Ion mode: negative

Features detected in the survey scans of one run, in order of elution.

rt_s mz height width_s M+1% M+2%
864 199.851 2.7e1 7 - -
865 172.831 2.5e1 9 - -
865 197.850 1.3e1 4 - -
866 208.821 1.2e1 6 - -
866 172.864 1.0e1 5 - -
866 311.154 5.1e0 3 - -
866 465.314 1.2e1 5 - -
867 162.840 6.1e0 4 - -
867 201.859 1.5e1 4 - -
867 178.858 1.1e1 2 - -
867 817.500 8.1e0 5 - -
868 709.496 1.0e1 6 - -
869 118.921 1.8e1 5 - -
869 741.451 1.6e1 7 - -
870 485.281 2.9e1 6 - -
870 113.925 1.7e1 11 - -
870 137.003 1.6e1 2 - -
870 216.849 1.2e1 3 - -
870 170.829 2.9e1 3 - -
870 816.492 1.3e1 3 - -
871 174.867 1.7e1 4 - -
871 136.891 2.6e1 5 - -
872 114.934 2.0e1 7 - -
872 817.471 9.1e0 4 - -
872 925.217 1.0e1 4 - -
874 170.833 2.3e1 10 - -
874 272.795 1.0e1 3 - -
875 172.830 2.1e1 7 - -
875 162.840 1.0e1 11 - -
875 637.146 1.1e1 4 - -
876 102.937 1.8e1 8 - -
876 114.939 1.6e1 6 - -
876 197.856 7.9e0 4 - -
876 125.927 3.2e1 19 - -
876 144.922 2.7e1 5 - -
876 210.814 1.2e1 3 - -
876 135.895 1.1e1 6 - -
877 114.932 1.9e1 10 - -
877 705.445 1.3e1 4 - -
877 743.490 1.1e1 5 - -
